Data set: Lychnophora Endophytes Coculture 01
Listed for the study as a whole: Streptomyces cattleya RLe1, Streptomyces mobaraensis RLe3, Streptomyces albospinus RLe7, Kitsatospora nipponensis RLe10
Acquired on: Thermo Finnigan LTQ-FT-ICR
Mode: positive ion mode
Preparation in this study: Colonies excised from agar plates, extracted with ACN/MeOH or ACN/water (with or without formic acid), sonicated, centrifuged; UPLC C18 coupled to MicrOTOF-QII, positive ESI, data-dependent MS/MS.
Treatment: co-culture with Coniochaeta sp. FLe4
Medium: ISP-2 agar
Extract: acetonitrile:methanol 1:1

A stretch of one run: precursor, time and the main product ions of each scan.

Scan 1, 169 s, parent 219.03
72.018;16%
90.117;14%
119.111;11%
129.052;19%
175.076;12%
184.901;30%
199.119;50%
200.111;34%
201.079;100%
202.075;30%

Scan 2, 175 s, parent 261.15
129.080;6%
131.144;17%
148.067;13%
149.067;100%
150.055;14%
184.992;7%
201.050;6%
242.119;6%
243.093;11%
244.122;8%

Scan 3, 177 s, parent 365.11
201.188;24%
203.045;55%
273.016;18%
275.047;30%
305.057;57%
306.036;16%
345.078;17%
346.132;15%
347.105;100%
348.117;23%

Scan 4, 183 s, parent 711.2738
451.041;15%
466.950;12%
469.119;11%
578.990;50%
580.080;14%
675.132;100%
676.174;34%
681.288;13%
693.095;83%
694.201;33%

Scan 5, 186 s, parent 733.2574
491.127;18%
509.124;100%
510.130;24%
511.119;7%
699.342;7%
713.170;8%
714.383;11%
715.231;42%
716.192;21%
717.201;9%

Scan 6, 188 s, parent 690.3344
509.101;26%
510.122;6%
527.189;17%
629.200;24%
630.196;8%
656.295;6%
658.237;100%
659.257;37%
671.127;9%
672.196;6%

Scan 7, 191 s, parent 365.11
201.157;21%
203.021;53%
246.830;12%
273.223;19%
275.082;26%
305.034;54%
306.084;17%
345.134;14%
347.106;100%
348.147;17%

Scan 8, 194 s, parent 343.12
148.027;12%
162.041;31%
163.057;19%
313.183;12%
323.130;26%
324.118;56%
325.031;100%
326.121;91%
327.029;52%
332.333;18%

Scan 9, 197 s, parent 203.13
86.002;75%
129.042;36%
145.004;57%
157.044;35%
183.067;35%
185.031;100%
186.024;69%
187.020;61%
188.077;29%
192.192;45%

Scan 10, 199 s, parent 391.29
112.999;35%
149.004;66%
260.826;38%
279.072;31%
281.107;24%
298.016;23%
371.136;57%
372.154;82%
373.120;100%
374.105;62%

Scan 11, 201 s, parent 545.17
365.084;100%
366.069;8%
409.143;10%
454.892;8%
511.159;15%
512.185;7%
525.303;13%
526.202;15%
527.175;18%
528.261;16%

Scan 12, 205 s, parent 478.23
167.148;23%
317.150;20%
370.125;23%
387.239;79%
388.205;30%
447.238;33%
458.175;48%
459.123;56%
460.121;100%
461.157;49%

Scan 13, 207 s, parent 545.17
365.101;100%
409.127;20%
511.187;28%
512.213;11%
514.125;10%
525.112;32%
526.188;28%
527.177;26%
528.211;26%
531.956;11%

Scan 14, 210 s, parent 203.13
86.051;73%
128.982;35%
144.980;57%
157.006;40%
182.975;39%
185.008;100%
186.014;78%
187.024;38%
192.217;68%
193.240;57%

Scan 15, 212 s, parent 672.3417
491.216;3%
493.199;3%
572.228;12%
573.219;4%
640.285;100%
641.301;33%
642.252;40%
654.199;6%
655.212;4%
656.230;3%

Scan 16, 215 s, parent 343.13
116.064;14%
162.057;30%
284.213;15%
295.146;16%
312.993;19%
323.053;27%
324.128;51%
325.081;70%
326.222;100%
327.196;42%

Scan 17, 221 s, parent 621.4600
519.350;100%
520.361;27%
521.348;5%
590.333;12%
591.285;1%
601.209;3%
602.182;4%
603.171;3%
604.274;3%
605.283;2%

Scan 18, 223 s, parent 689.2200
509.150;22%
510.153;4%
527.173;16%
528.125;4%
629.216;19%
630.207;5%
656.282;7%
658.220;100%
671.139;8%
672.186;4%

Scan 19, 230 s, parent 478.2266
286.215;26%
358.207;26%
370.120;25%
387.227;86%
388.186;31%
447.222;31%
458.079;54%
459.071;58%
460.091;100%
461.100;50%

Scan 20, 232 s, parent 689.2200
509.158;24%
510.176;5%
527.123;19%
528.126;4%
629.195;23%
630.202;7%
656.252;7%
658.226;100%
671.143;8%
672.194;5%

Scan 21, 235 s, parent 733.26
491.170;16%
492.168;6%
509.133;100%
510.120;24%
511.133;7%
713.067;8%
714.161;6%
715.197;42%
716.225;20%
717.266;9%

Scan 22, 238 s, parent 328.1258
148.143;15%
211.035;12%
272.104;6%
308.188;6%
309.234;15%
310.279;100%
311.190;17%
311.982;8%
317.377;13%
318.388;5%

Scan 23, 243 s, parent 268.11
136.056;100%
137.042;7%
152.052;4%
200.146;3%
206.040;6%
209.064;3%
248.168;6%
249.119;10%
250.120;5%
251.079;10%

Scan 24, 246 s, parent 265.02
139.046;4%
200.141;5%
204.952;100%
205.989;6%
218.975;6%
245.060;16%
246.050;8%
247.050;9%
248.076;8%
255.314;4%

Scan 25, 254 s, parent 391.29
113.143;24%
149.017;58%
260.734;44%
278.980;29%
281.145;23%
371.109;43%
372.121;71%
373.123;100%
374.124;64%
375.310;21%

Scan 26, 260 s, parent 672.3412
491.269;3%
493.177;4%
572.276;12%
573.282;4%
640.286;100%
641.306;36%
642.259;44%
654.205;6%
655.248;5%
656.209;3%

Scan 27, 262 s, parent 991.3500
325.102;15%
486.759;40%
648.026;17%
648.795;51%
666.928;13%
733.209;14%
810.098;23%
810.831;100%
828.902;44%
973.144;14%

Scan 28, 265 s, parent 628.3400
445.235;14%
447.241;17%
594.306;100%
595.308;35%
596.320;66%
597.282;23%
608.181;14%
609.243;14%
610.245;34%
611.219;16%

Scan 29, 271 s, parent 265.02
139.003;4%
200.112;6%
204.961;100%
206.021;7%
218.943;6%
245.046;16%
246.049;8%
247.008;8%
248.084;8%
254.960;4%

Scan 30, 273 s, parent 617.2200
313.175;7%
435.156;7%
437.144;17%
484.173;14%
519.314;100%
597.290;11%
598.401;11%
599.393;19%
600.184;63%
601.162;20%
